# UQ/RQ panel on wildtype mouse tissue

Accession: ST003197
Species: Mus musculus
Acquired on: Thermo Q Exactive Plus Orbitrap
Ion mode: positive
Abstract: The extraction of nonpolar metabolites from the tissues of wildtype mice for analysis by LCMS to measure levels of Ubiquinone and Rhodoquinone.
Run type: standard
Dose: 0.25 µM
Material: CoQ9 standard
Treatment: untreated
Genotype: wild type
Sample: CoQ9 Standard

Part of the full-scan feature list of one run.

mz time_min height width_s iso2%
737.539 8.02 1.9e4 1 -
771.601 8.02 1.9e4 2 -
902.721 8.02 1.8e4 1 -
826.603 8.02 1.7e4 2 -
752.515 8.02 2.0e4 1 -
635.456 8.02 1.8e4 2 -
942.711 8.03 3.0e4 1 -
797.569 8.03 2.9e4 7 -
821.613 8.03 2.2e4 45 -
697.650 8.03 1.8e4 1 -
679.478 8.03 2.5e4 6 -
666.458 8.03 1.6e4 38 -
825.591 8.03 2.8e4 4 -
817.590 8.03 1.7e4 10 -
888.778 8.04 3.1e4 3 -
638.611 8.04 2.5e4 1 -
605.416 8.04 2.4e4 3 -
792.593 8.04 1.6e4 18 -
837.594 8.04 3.5e4 8 -
903.642 8.04 3.6e4 6 -
967.702 8.04 2.6e4 18 -
861.608 8.04 2.3e4 5 -
675.504 8.04 2.3e4 4 -
946.708 8.04 2.0e4 3 -
971.728 8.04 1.9e4 3 -
838.608 8.04 1.8e4 2 -
851.599 8.04 1.8e4 2 -
968.733 8.04 1.7e4 1 -
755.572 8.04 1.7e4 3 -
745.539 8.04 1.7e4 3 -
773.573 8.04 3.9e4 70 -
948.684 8.04 2.2e4 2 -
781.600 8.04 1.8e4 6 -
838.628 8.04 1.7e4 1 -
839.659 8.05 3.8e4 2 -
874.803 8.05 2.3e4 3 -
786.581 8.05 2.3e4 3 -
830.643 8.05 1.7e4 18 -
880.626 8.05 3.2e4 3 -
864.639 8.05 2.3e4 11 -
631.470 8.05 2.2e4 5 -
798.581 8.05 1.7e4 3 -
954.728 8.05 2.4e4 7 -
957.713 8.05 2.2e4 2 -
845.612 8.05 1.7e4 4 -
767.544 8.05 1.6e4 2 -
737.540 8.06 1.9e4 3 -
688.531 8.06 1.9e4 5 -
826.609 8.06 1.7e4 2 -
837.608 8.06 2.9e4 1 -
649.448 8.06 2.9e4 5 -
760.575 8.06 2.1e4 17 -
840.677 8.06 4.0e4 19 -
855.646 8.06 4.0e4 11 -
947.692 8.06 4.0e4 3 -
621.436 8.06 3.7e4 8 -
872.759 8.06 3.6e4 31 -
950.687 8.06 3.5e4 4 -
703.401 8.06 3.3e4 19 -
952.707 8.06 3.3e4 9 -
842.697 8.06 3.2e4 43 -
827.604 8.06 3.1e4 7 -
843.718 8.06 2.9e4 9 -
944.719 8.06 2.9e4 13 -
788.599 8.06 2.8e4 53 40
797.571 8.06 2.8e4 3 -
645.456 8.06 2.8e4 3 -
809.567 8.06 2.7e4 5 -
965.719 8.06 2.7e4 32 -
904.672 8.06 2.7e4 5 -
677.479 8.06 2.6e4 41 -
812.610 8.06 2.4e4 3 -
769.594 8.06 2.4e4 2 -
957.704 8.06 2.3e4 19 -
770.607 8.06 2.3e4 2 -
853.725 8.06 2.1e4 3 -
829.619 8.06 2.1e4 5 -
977.723 8.06 2.0e4 2 -
877.628 8.06 2.0e4 2 -
828.620 8.06 1.8e4 1 -
900.780 8.06 1.8e4 3 -
776.576 8.06 1.7e4 3 -
970.725 8.06 1.7e4 3 -
626.587 8.06 1.7e4 25 -
811.566 8.06 3.6e4 2 -
859.676 8.06 2.7e4 1 -
679.478 8.06 2.6e4 11 -
877.743 8.06 2.3e4 1 -
800.587 8.06 2.0e4 2 -
661.443 8.06 1.9e4 4 -
820.601 8.06 1.9e4 13 -
699.409 8.06 1.7e4 7 -
803.597 8.07 1.9e4 12 -
791.552 8.07 1.7e4 1 -
827.603 8.07 2.8e4 3 -
645.447 8.07 2.2e4 1 -
802.596 8.07 2.1e4 53 -
853.607 8.07 2.1e4 1 -
674.496 8.07 1.6e4 5 -
959.715 8.07 2.3e4 1 -
614.802 8.07 1.8e4 2 -
810.548 8.08 2.2e4 1 -
954.721 8.08 2.2e4 2 -
888.749 8.08 2.8e4 2 -
955.715 8.08 2.1e4 1 -
755.575 8.08 1.8e4 3 -
859.688 8.08 2.7e4 2 -
605.418 8.08 2.4e4 1 -
902.699 8.08 1.8e4 1 -
959.705 8.08 1.7e4 2 -
691.497 8.08 1.7e4 5 -
899.730 8.09 3.9e4 2 -
872.764 8.09 3.2e4 3 -
644.494 8.09 2.4e4 1 -
843.719 8.09 2.3e4 1 -
946.713 8.09 2.2e4 2 -
604.608 8.09 2.1e4 3 -
760.575 8.09 2.0e4 2 -
786.598 8.09 2.0e4 1 -
862.752 8.09 1.9e4 33 -
703.416 8.09 3.1e4 1 -
783.591 8.09 2.5e4 3 -
729.423 8.09 2.3e4 6 -
948.692 8.09 2.1e4 2 -
687.440 8.09 2.0e4 4 -
971.737 8.09 1.9e4 1 -
849.628 8.09 1.9e4 2 -
874.780 8.09 1.8e4 2 -
737.534 8.09 2.0e4 2 -
945.716 8.09 3.3e4 4 -
635.458 8.09 2.1e4 2 -
631.561 8.10 1.8e4 13 -
851.603 8.10 1.8e4 4 -
839.660 8.10 3.8e4 5 -
890.684 8.10 2.9e4 1 -
901.674 8.10 2.6e4 2 -
751.532 8.10 1.8e4 2 -
947.678 8.10 3.3e4 1 -
825.581 8.10 3.0e4 3 -
880.625 8.10 2.8e4 2 -
814.623 8.10 2.4e4 1 -
963.715 8.10 2.4e4 3 -
800.576 8.10 2.3e4 3 -
843.691 8.10 2.1e4 1 -
648.476 8.10 1.9e4 1 -
730.556 8.10 1.9e4 3 -
661.442 8.10 1.8e4 1 -
757.589 8.11 2.1e4 5 -
819.599 8.11 2.4e4 7 -
703.401 8.11 2.4e4 4 -
948.699 8.11 2.2e4 2 -
861.626 8.11 2.0e4 1 -
747.539 8.11 1.9e4 2 -
838.613 8.11 1.9e4 4 -
781.603 8.11 1.9e4 3 -
733.544 8.11 1.8e4 2 -
970.725 8.11 1.8e4 4 -
776.569 8.11 1.7e4 2 -
836.601 8.11 1.6e4 2 -
815.622 8.12 2.3e4 4 -
614.482 8.12 1.8e4 6 -
789.581 8.12 1.7e4 2 -
653.473 8.13 1.6e4 5 -
771.600 8.13 2.2e4 4 -
844.701 8.13 1.9e4 2 -
859.694 8.13 1.9e4 1 -
967.699 8.13 2.2e4 3 -
948.685 8.13 2.0e4 1 -
614.801 8.13 1.8e4 2 -
674.499 8.13 1.7e4 1 -
767.525 8.13 1.6e4 2 -
861.612 8.14 2.0e4 3 -
639.410 8.14 1.9e4 2 -
901.693 8.14 2.4e4 3 -
786.579 8.14 2.3e4 2 -
872.767 8.14 2.9e4 3 -
788.594 8.14 2.3e4 2 -
795.580 8.14 2.2e4 2 -
693.473 8.14 2.1e4 11 -
796.646 8.14 1.7e4 2 -
890.796 8.14 1.6e4 3 -
611.598 8.14 2.5e4 15 -
789.601 8.14 1.9e4 8 -
770.608 8.14 1.8e4 4 -
945.729 8.15 3.5e4 1 -
759.566 8.15 2.9e4 32 -
843.723 8.15 2.8e4 1 -
631.472 8.15 2.4e4 3 -
967.716 8.15 2.4e4 3 -
973.738 8.15 2.1e4 13 -
971.729 8.15 2.1e4 3 -
826.596 8.15 1.9e4 2 -
744.578 8.15 1.8e4 21 -
747.541 8.15 1.8e4 3 -
772.598 8.15 1.8e4 2 -
716.555 8.15 1.8e4 8 -
836.581 8.15 1.7e4 1 -
781.587 8.15 1.7e4 2 -
860.730 8.15 1.7e4 1 -
730.565 8.15 1.6e4 2 -
825.597 8.15 1.9e4 1 -
621.443 8.16 2.9e4 1 -
859.686 8.16 2.8e4 1 -
880.659 8.16 2.8e4 4 -
902.722 8.16 2.3e4 2 -
853.626 8.16 2.1e4 1 -
809.568 8.16 2.5e4 4 -
904.675 8.16 2.0e4 4 -
677.486 8.16 1.9e4 1 -
840.686 8.16 2.1e4 1 -
957.704 8.16 2.1e4 4 -
962.720 8.16 1.6e4 1 -
844.717 8.16 1.6e4 1 -
757.590 8.17 2.2e4 1 -
795.601 8.17 2.2e4 2 -
659.510 8.17 1.7e4 1 -
903.644 8.18 3.4e4 1 -
703.417 8.18 3.0e4 2 -
950.687 8.18 2.6e4 5 -
902.693 8.18 1.9e4 2 -
753.511 8.18 1.7e4 3 -
687.434 8.18 1.7e4 1 -
769.598 8.18 2.7e4 7 -
827.610 8.18 2.5e4 2 -
635.461 8.18 2.5e4 7 -
644.506 8.18 2.4e4 5 -
829.617 8.18 2.2e4 7 -
755.570 8.18 2.0e4 1 -
859.693 8.18 2.0e4 2 -
815.612 8.18 1.9e4 1 -
821.613 8.18 1.8e4 6 -
630.481 8.18 1.7e4 23 -
851.611 8.18 1.7e4 1 -
890.792 8.18 1.6e4 1 -
942.729 8.18 2.4e4 3 -
949.681 8.18 3.8e4 1 -
783.584 8.18 2.6e4 6 -
672.536 8.18 2.3e4 7 -
874.805 8.18 1.7e4 1 -
644.496 8.19 2.6e4 3 -
605.411 8.19 2.2e4 2 -
731.549 8.19 1.9e4 2 -
796.639 8.19 1.8e4 3 -
835.585 8.19 2.4e4 2 -
659.530 8.19 1.8e4 1 -
614.809 8.19 2.3e4 8 -
872.757 8.20 3.2e4 1 -
703.402 8.20 2.7e4 4 -
950.678 8.20 2.6e4 3 -
957.698 8.20 2.5e4 3 -
967.718 8.20 2.4e4 2 -
851.602 8.20 2.1e4 3 -
800.576 8.20 2.0e4 4 -
946.730 8.20 2.0e4 3 -
853.718 8.20 1.8e4 6 -
962.722 8.20 1.8e4 1 -
689.510 8.20 1.7e4 3 -
721.498 8.20 1.6e4 52 -
826.597 8.20 1.6e4 5 -
649.448 8.20 3.4e4 12 -
769.605 8.20 2.2e4 1 -
815.626 8.20 2.1e4 4 -
930.194 8.20 1.9e4 2 -
621.437 8.20 3.5e4 5 -
638.609 8.20 3.5e4 3 -
952.711 8.20 3.2e4 9 -
837.604 8.20 3.0e4 6 -
842.693 8.20 3.0e4 4 -
683.430 8.20 2.8e4 77 -
835.577 8.20 2.8e4 6 -
766.525 8.20 2.6e4 52 -
666.641 8.20 2.5e4 34 -
904.670 8.20 2.4e4 2 -
604.609 8.20 2.4e4 6 -
631.470 8.20 2.3e4 6 -
771.607 8.20 2.2e4 2 -
803.596 8.20 2.2e4 7 -
847.628 8.20 2.2e4 11 -
845.609 8.20 2.1e4 13 -
948.687 8.20 2.1e4 5 -
781.601 8.20 2.1e4 1 -
789.603 8.20 2.1e4 10 -
792.594 8.20 1.9e4 4 -
874.780 8.20 1.9e4 1 -
770.609 8.20 1.8e4 3 -
730.561 8.20 1.8e4 7 -
729.403 8.20 1.8e4 2 -
660.498 8.20 1.8e4 16 -
626.588 8.20 1.7e4 2 -
820.602 8.20 1.7e4 2 -
953.717 8.20 3.6e4 4 70
872.765 8.20 3.5e4 2 -
629.478 8.20 3.4e4 59 -
671.469 8.20 3.3e4 17 -
944.718 8.20 3.2e4 8 -
842.703 8.20 3.1e4 3 -
942.712 8.20 3.0e4 5 -
814.634 8.20 2.9e4 1 -
619.437 8.20 2.8e4 66 -
930.669 8.20 2.7e4 5 -
605.417 8.20 2.6e4 17 -
761.576 8.20 2.1e4 10 -
969.716 8.20 2.1e4 1 -
675.503 8.20 2.1e4 4 -
651.450 8.20 1.7e4 27 -
748.551 8.20 1.6e4 10 -
928.710 8.21 3.8e4 12 -
853.597 8.21 3.0e4 1 -
645.455 8.21 2.9e4 3 -
757.585 8.21 2.8e4 7 -
648.472 8.21 2.1e4 5 -
747.536 8.21 1.9e4 1 -
830.643 8.21 1.8e4 5 -
745.539 8.21 1.7e4 3 -
844.722 8.21 1.6e4 2 -
814.648 8.22 2.3e4 1 -
874.806 8.22 2.0e4 1 -
890.788 8.22 2.0e4 1 -
755.570 8.22 1.9e4 1 -
660.497 8.22 1.7e4 12 -
732.550 8.22 2.1e4 10 -
815.639 8.22 2.1e4 4 -
969.738 8.22 1.9e4 2 -
812.613 8.22 1.9e4 3 -
946.719 8.22 2.4e4 3 -
810.551 8.22 2.2e4 12 -
902.699 8.22 1.9e4 2 -
672.520 8.23 1.9e4 3 -
644.494 8.23 2.8e4 1 -
762.564 8.23 1.7e4 8 -
614.491 8.23 1.7e4 1 -
781.605 8.23 1.9e4 1 -
827.600 8.24 2.8e4 3 -
737.533 8.24 2.0e4 4 -
836.598 8.24 1.7e4 3 -
791.551 8.24 1.6e4 2 -
797.574 8.24 2.4e4 1 -
853.617 8.24 2.2e4 2 -
693.465 8.24 1.8e4 2 -
771.622 8.24 1.8e4 2 -
635.454 8.24 1.7e4 2 -
888.753 8.25 2.6e4 1 -
955.721 8.25 2.3e4 3 -
969.721 8.25 2.0e4 2 -
631.560 8.25 2.0e4 2 -
784.592 8.25 1.9e4 4 -
729.405 8.25 1.9e4 1 -
971.734 8.25 1.7e4 5 -
880.753 8.25 1.7e4 1 -
839.662 8.25 3.7e4 3 -
903.643 8.25 3.2e4 2 -
967.704 8.25 2.4e4 1 -
843.719 8.25 2.3e4 3 -
800.575 8.25 2.0e4 6 -
688.525 8.25 1.7e4 1 -
847.625 8.25 1.7e4 2 -
953.724 8.25 3.2e4 3 -
900.696 8.25 2.1e4 1 -
964.726 8.25 1.7e4 11 -
688.531 8.25 2.2e4 15 -
880.632 8.26 2.9e4 2 -
864.635 8.26 2.6e4 1 -
723.506 8.26 2.1e4 17 -
755.565 8.26 1.7e4 2 -
759.563 8.26 2.5e4 3 -
957.709 8.26 2.0e4 5 -
811.573 8.26 3.7e4 7 -
809.566 8.26 2.5e4 3 -
755.575 8.26 1.9e4 3 -
864.654 8.27 2.0e4 1 -
679.478 8.27 2.5e4 5 -
815.623 8.27 2.3e4 2 -
675.508 8.27 1.9e4 2 -
767.531 8.27 1.8e4 3 -
838.622 8.27 1.7e4 4 -
785.580 8.27 3.1e4 2 -
614.491 8.27 1.9e4 5 -
942.719 8.28 3.8e4 6 -
775.575 8.28 3.7e4 84 -
673.488 8.28 3.7e4 25 -
954.727 8.28 3.3e4 3 -
840.679 8.28 3.3e4 9 -
842.704 8.28 3.3e4 1 -
888.777 8.28 3.2e4 1 -
645.450 8.28 3.1e4 4 -
969.725 8.28 3.1e4 2 -
638.606 8.28 3.0e4 17 -
703.400 8.28 2.9e4 5 -
827.603 8.28 2.9e4 11 -
819.595 8.28 2.9e4 13 -
833.440 8.28 2.9e4 2 -
759.574 8.28 2.7e4 2 -
604.608 8.28 2.7e4 2 -
614.806 8.28 2.6e4 1 -
835.589 8.28 2.6e4 3 -
829.606 8.28 2.5e4 1 -
971.735 8.28 2.5e4 4 -
877.742 8.28 2.5e4 6 -
904.671 8.28 2.5e4 2 -
861.619 8.28 2.4e4 7 -
